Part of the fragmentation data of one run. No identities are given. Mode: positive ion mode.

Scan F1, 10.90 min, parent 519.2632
mass/charge,INTENSITY
126.8990,5
174.0411,6
259.8613,4
277.1224,6
303.0547,5
307.1094,7
329.1725,5
351.3748,5
363.1792,13
364.1744,6
397.0547,5
405.8106,5
407.1346,5
408.8500,4
431.1167,4
441.2973,6
451.8791,4
467.4663,5
474.3512,7
474.9895,5
475.2815,5
479.7054,5
492.2015,5
505.2334,5
512.1497,5
515.3915,5
516.3679,5
519.2613,100

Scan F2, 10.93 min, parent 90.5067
mass/charge,INTENSITY
78.9987,19
87.0056,21
88.0031,100
88.9997,46

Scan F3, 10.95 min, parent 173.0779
mass/charge,INTENSITY
90.9771,7
148.9397,6
149.9387,4
153.9544,5
155.1045,4
156.0661,9
167.9512,5
173.0768,100

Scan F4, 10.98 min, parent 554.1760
mass/charge,INTENSITY
149.0470,5
207.0324,16
208.0315,5
223.0614,57
224.0647,7
225.0450,31
226.0542,6
265.0233,10
266.9984,15
281.0488,14
282.0503,8
285.0066,24
286.0064,8
297.0761,11
299.0611,34
300.0632,12
301.0273,4
317.7152,4
354.9926,6
355.0700,53
356.0671,19
357.0731,7
359.0289,7
371.1009,100
372.1030,28
373.0989,13
445.1209,4
551.3554,5

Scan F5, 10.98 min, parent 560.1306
mass/charge,INTENSITY
123.0393,4
142.9754,4
201.0586,6
215.0568,5
223.0703,9
225.0352,5
226.0497,6
228.0336,11
243.8447,6
283.0427,4
301.0599,8
302.0647,7
315.1803,7
323.9663,6
331.1447,5
347.0764,6
358.0645,10
366.1460,5
373.0933,8
374.0952,13
375.0957,11
392.7564,5
470.7553,4
485.8374,6
506.1174,5
506.6881,5
558.4218,7
560.1315,100

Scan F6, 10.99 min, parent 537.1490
mass/charge,INTENSITY
149.0454,9
151.0399,8
153.0874,8
167.0533,15
189.1315,9
223.0617,46
225.0393,43
225.0661,16
226.0480,11
236.9498,9
266.9956,15
267.9978,13
281.0618,11
282.2748,10
283.0275,9
285.0099,26
298.9203,11
299.0622,33
305.0113,9
355.0707,100
356.0663,16
371.0967,91
372.0999,30
432.3046,9
445.1309,8
475.3090,12
491.1833,9
527.8977,9

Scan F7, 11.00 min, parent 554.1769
mass/charge,INTENSITY
167.0565,5
207.0305,9
209.0113,7
223.0636,42
224.0639,10
225.0429,27
235.1356,6
266.9990,21
268.0012,7
269.9784,4
281.0500,14
282.0541,5
283.0261,6
285.0140,19
286.0153,6
297.0837,9
299.0607,29
300.0578,6
301.0517,6
355.0692,39
356.0703,6
359.0229,8
371.1015,100
372.0970,10
373.0674,5
373.1007,21
374.1043,8
551.3729,5

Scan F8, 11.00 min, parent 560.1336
mass/charge,INTENSITY
115.0792,7
185.0601,6
190.9258,7
194.9122,8
228.0383,7
252.1634,7
285.0200,6
299.0547,6
300.0807,8
301.0771,7
306.2655,7
338.0004,9
350.7264,6
353.1641,6
358.0603,10
361.0193,9
362.9112,7
365.0557,6
371.0985,6
379.0589,8
403.1792,6
408.7434,8
499.8166,7
517.4092,6
521.2697,6
521.7562,8
551.2284,9
560.1329,100

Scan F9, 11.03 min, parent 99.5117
mass/charge,INTENSITY
74.9375,12
88.5027,23
88.5208,16
97.0084,20
99.5106,100

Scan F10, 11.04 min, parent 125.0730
mass/charge,INTENSITY
78.0316,86
83.0614,86
84.0430,86
96.0422,64
115.9620,82
116.9708,100
123.0519,75

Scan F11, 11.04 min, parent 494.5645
mass/charge,INTENSITY
89.0584,4
180.9885,4
200.9435,5
217.8528,4
226.8721,6
233.1353,5
245.2298,4
251.0440,6
272.0807,5
278.8510,5
306.0128,4
334.9965,4
348.9711,6
357.1528,4
363.1784,5
373.7094,4
404.7358,4
411.2048,5
411.3245,7
412.7880,4
433.6968,4
441.2144,4
447.7114,4
455.9319,4
456.7248,4
473.3828,4
478.3588,6
494.5673,100

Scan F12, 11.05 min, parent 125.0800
mass/charge,INTENSITY
102.9521,38
107.0597,72
115.9635,100
116.9714,100

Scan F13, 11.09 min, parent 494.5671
mass/charge,INTENSITY
119.9998,7
132.9782,8
136.0618,6
137.0074,4
175.0122,4
189.0277,5
204.0518,5
252.0547,3
255.1216,5
264.7946,4
284.8165,4
304.8149,3
310.8341,3
315.9095,4
323.2220,4
343.8741,7
379.1389,5
384.7720,4
411.9037,4
436.3072,4
447.2821,6
452.0219,5
452.6646,3
467.1369,6
474.2729,3
483.2288,4
485.3341,5
494.5638,100

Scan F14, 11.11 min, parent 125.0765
mass/charge,INTENSITY
85.0400,68
85.9393,100
86.0035,35
101.9459,47
115.9650,62

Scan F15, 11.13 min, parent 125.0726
mass/charge,INTENSITY
81.0471,8
97.0757,11
115.9594,12
116.9666,24
122.0636,6
125.0695,100

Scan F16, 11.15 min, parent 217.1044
mass/charge,INTENSITY
80.9467,3
132.9577,5
133.9279,10
135.9301,4
151.9394,9
162.0987,3
164.1444,2
169.9465,3
174.9544,11
176.9197,2
176.9572,4
177.9807,4
193.9957,4
197.9190,4
198.1881,3
202.1635,6
215.0791,6
217.1035,100

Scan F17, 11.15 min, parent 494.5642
mass/charge,INTENSITY
135.0016,8
143.0143,8
169.0433,5
184.0713,5
184.8884,7
206.9856,8
233.8990,5
236.9879,4
251.9747,4
273.9252,4
282.0069,6
294.1826,4
302.6848,6
311.1795,4
343.8479,4
350.9013,4
357.8291,5
366.2232,6
384.9310,6
392.9861,4
414.7744,4
422.7372,4
433.1541,4
438.8026,4
446.7599,6
448.9333,5
451.9913,4
494.5627,100

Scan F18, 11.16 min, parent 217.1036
mass/charge,INTENSITY
90.9784,3
107.9627,5
110.9724,5
133.9291,6
135.9256,8
137.9652,2
151.9395,10
153.9309,4
171.9480,4
174.9560,8
176.9486,3
192.8921,4
192.9978,9
199.0833,2
217.1052,100

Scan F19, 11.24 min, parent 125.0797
mass/charge,INTENSITY
80.0482,22
83.0558,10
106.0295,11
111.1490,21
115.9657,28
116.9749,13
125.0822,100

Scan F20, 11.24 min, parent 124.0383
mass/charge,INTENSITY
115.9555,3
124.0384,100

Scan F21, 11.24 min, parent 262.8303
mass/charge,INTENSITY
80.9458,13
135.0030,9
148.0869,7
160.9086,6
162.9075,8
166.9508,10
175.0992,5
178.1523,8
196.0998,6
199.1489,3
209.1014,6
220.8688,8
224.0433,8
235.8975,12
243.8884,4
244.1282,15
245.1517,6
252.9090,3
261.1290,100

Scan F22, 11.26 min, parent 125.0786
mass/charge,INTENSITY
80.0488,17
83.0590,9
84.0432,6
115.9629,9
116.9704,16
125.0801,100

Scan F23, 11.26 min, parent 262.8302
mass/charge,INTENSITY
80.9476,7
115.9627,10
124.0814,11
147.0721,14
181.8675,9
196.0043,12
217.9098,17
219.9689,10
220.1079,12
220.8630,11
220.9986,9
225.8770,16
233.0355,5
233.9064,17
235.0568,14
256.8893,10
259.1343,15
261.1285,100

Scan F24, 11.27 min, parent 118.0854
mass/charge,INTENSITY
116.9697,12
117.9589,13
118.0851,100
118.1194,8

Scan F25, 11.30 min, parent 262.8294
mass/charge,INTENSITY
80.9473,20
220.8614,6
228.8949,6
231.0388,10
233.8964,7
245.1129,6
245.8821,10
252.8768,7
256.8861,8
261.1291,100
261.1788,9

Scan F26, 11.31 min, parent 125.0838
mass/charge,INTENSITY
78.0309,11
84.0295,12
84.9557,14
115.9622,37
125.0830,100

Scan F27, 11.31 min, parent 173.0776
mass/charge,INTENSITY
130.0662,13
133.9262,11
173.0779,100

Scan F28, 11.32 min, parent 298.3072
mass/charge,INTENSITY
74.9341,4
129.1093,4
168.0203,3
184.0890,2
184.8883,3
194.9390,2
209.0500,3
213.8615,3
215.8876,5
224.9394,2
227.1288,2
230.8748,2
233.8992,5
239.9061,2
245.0667,3
254.2699,2
255.2848,2
256.2627,100
257.2640,18
275.2559,3
275.9873,3
276.9474,4
277.9074,2
284.0834,2
298.3105,38

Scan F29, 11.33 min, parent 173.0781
mass/charge,INTENSITY
100.1070,5
130.9137,8
133.9300,33
173.0761,100

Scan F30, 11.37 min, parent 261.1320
mass/charge,INTENSITY
80.9491,7
115.9605,7
116.9721,10
135.0060,7
202.0985,5
213.9004,6
220.8647,7
230.8582,8
233.1402,6
234.8970,3
235.8945,13
261.1299,100

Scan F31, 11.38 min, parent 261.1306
mass/charge,INTENSITY
96.9361,4
135.0065,7
144.0767,6
156.9903,7
164.0981,4
171.0607,9
180.1367,5
184.8923,3
189.0930,3
197.9628,4
201.8751,5
203.8854,5
210.8757,5
212.0950,4
218.8894,6
220.1786,5
233.8950,4
234.8995,5
239.1191,4
243.8741,4
261.1300,100

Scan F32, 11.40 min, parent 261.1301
mass/charge,INTENSITY
80.9470,12
131.9946,9
159.0067,4
179.1063,6
184.8917,5
210.8893,5
217.8870,7
218.8974,9
218.9350,7
221.8472,3
227.1372,4
237.8977,5
243.8780,7
244.1570,4
245.0284,6
245.1552,4
245.8839,5
246.0541,6
247.9092,6
251.9171,6
261.1313,100

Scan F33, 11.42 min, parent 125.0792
mass/charge,INTENSITY
78.0349,70
101.9362,47
107.0578,73
115.9632,100

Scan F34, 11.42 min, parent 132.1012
mass/charge,INTENSITY
86.0970,91
87.1000,10
88.0039,31
90.9447,10
91.0036,15
97.0097,12
100.0124,14
103.9961,10
111.0212,19
121.0210,13
121.9644,10
126.9749,9
132.0988,100

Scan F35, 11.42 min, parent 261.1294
mass/charge,INTENSITY
80.9458,5
98.9793,6
109.0975,7
118.0406,7
162.0460,4
205.0807,5
218.8742,5
234.8985,5
235.8962,8
252.9104,4
261.1284,100

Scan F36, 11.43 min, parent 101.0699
mass/charge,INTENSITY
89.0036,3
98.0068,16
101.0696,100

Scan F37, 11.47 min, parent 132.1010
mass/charge,INTENSITY
78.9967,12
81.0897,15
86.0948,100
88.0024,19
93.0018,11
97.0106,23
98.0037,17
106.0129,20
109.0210,11
111.0192,29
112.0192,16
117.9571,5
120.0218,8
132.1001,69

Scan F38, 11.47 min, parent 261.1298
mass/charge,INTENSITY
117.9588,10
129.0677,10
160.9794,13
162.9029,9
190.9855,12
196.9837,10
220.8799,7
228.8946,7
232.8798,9
233.9061,8
236.9278,7
237.9979,10
244.1292,8
253.9065,8
254.9085,13
255.9049,9
261.1271,100

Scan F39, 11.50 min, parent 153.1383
mass/charge,INTENSITY
109.0713,6
135.9230,7
149.9434,6
153.1362,100

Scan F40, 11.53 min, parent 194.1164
mass/charge,INTENSITY
89.0439,6
89.0613,5
134.9994,4
135.0418,39
136.9457,6
152.0809,6
169.9502,3
170.9512,4
177.1057,4
194.1144,100

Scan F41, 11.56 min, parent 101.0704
mass/charge,INTENSITY
100.0733,11
100.1110,2
101.0705,100
101.1048,3

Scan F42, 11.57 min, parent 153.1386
mass/charge,INTENSITY
106.9769,11
153.1378,100

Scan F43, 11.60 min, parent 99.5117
mass/charge,INTENSITY
78.9984,53
88.0040,100
92.9456,25
97.0080,58

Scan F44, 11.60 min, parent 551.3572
mass/charge,INTENSITY
139.0738,6
142.9415,4
149.0598,3
161.0456,3
185.0783,16
190.9926,4
245.0130,4
281.3000,3
305.1767,3
313.9040,3
337.2661,4
342.7656,4
379.2131,5
380.2157,4
428.7722,4
433.1803,4
437.2812,3
438.2221,5
439.2215,5
487.9100,3
491.3347,3
492.3321,4
492.6806,4
503.7807,4
525.9276,4
536.9935,6
549.3401,17
551.3562,100

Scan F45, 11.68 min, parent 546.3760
mass/charge,INTENSITY
124.9395,8
133.0691,9
147.0467,7
163.1259,9
183.0656,17
185.0784,10
227.0334,7
234.1588,12
252.9642,7
265.1399,8
303.1316,10
316.7451,9
360.8673,7
378.9512,8
393.8675,8
434.2576,17
440.9940,7
474.7638,7
489.3146,16
495.4600,8
503.1612,8
507.0861,6
507.2639,9
543.1622,9
543.3764,9
544.3494,35
544.4233,12
546.3763,100

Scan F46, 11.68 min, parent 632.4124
mass/charge,INTENSITY
85.0761,18
161.1279,9
166.9252,10
169.9836,11
178.0893,13
244.1349,9
266.2708,9
290.1404,9
298.0859,9
302.8554,10
328.9451,11
355.0713,20
371.0808,9
372.0950,16
372.1190,15
380.1933,10
448.1423,14
461.7580,14
468.9995,12
532.3745,10
549.4288,9
572.4012,9
616.5848,12
629.4795,21
630.3938,30
630.4791,13
630.6074,10
632.4125,100

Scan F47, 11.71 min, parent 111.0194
mass/charge,INTENSITY
78.9957,21
83.9976,7
88.0027,100
89.0002,15
97.0111,79
100.0108,32
106.0146,24
109.0152,63

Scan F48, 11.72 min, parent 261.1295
mass/charge,INTENSITY
80.9458,17
101.0775,7
119.9565,7
135.0028,7
141.9826,7
162.9775,5
175.0944,5
194.8685,9
196.9903,11
218.9057,5
220.8625,7
230.8606,8
252.9159,7
261.1292,100

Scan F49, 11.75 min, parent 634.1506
mass/charge,INTENSITY
149.0446,10
208.0319,10
223.0638,17
224.0591,10
225.0561,25
226.0454,19
227.0426,21
270.9923,9
282.0469,11
283.0453,12
285.0075,9
285.0273,9
286.0108,12
293.1719,27
299.0706,10
300.0654,16
301.0739,10
357.0624,16
358.0719,26
372.1032,43
373.0991,45
374.0985,43
375.0977,13
447.1208,14
448.1183,19
449.1159,14
632.4146,19
634.1503,100

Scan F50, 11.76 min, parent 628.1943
mass/charge,INTENSITY
149.0375,3
207.0299,7
223.0644,38
224.0633,10
225.0456,15
227.0396,4
241.0715,4
267.0015,9
281.0482,11
285.0092,15
286.0074,5
297.0794,8
298.0821,7
299.0625,23
300.0645,7
355.0689,40
356.0721,7
357.0650,4
359.0293,5
360.0319,4
371.1000,100
372.1022,22
373.0981,17
429.0900,5
430.0931,3
445.1203,26
446.1189,5
593.1590,4

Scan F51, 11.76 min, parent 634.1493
mass/charge,INTENSITY
135.0007,8
217.1376,8
221.0887,9
224.0603,15
225.0582,18
226.0446,9
226.0685,14
227.0416,11
279.9702,8
282.0610,14
284.1627,11
297.0904,10
299.9126,8
300.0870,11
301.0602,13
319.8714,10
326.9940,8
358.0619,19
359.0643,15
361.0334,17
372.1093,12
373.1072,54
374.1072,19
375.1107,18
417.0284,8
448.1217,10
632.4037,10
634.1544,100

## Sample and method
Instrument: maXis
Run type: blank
Data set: CalTech murine model autism study
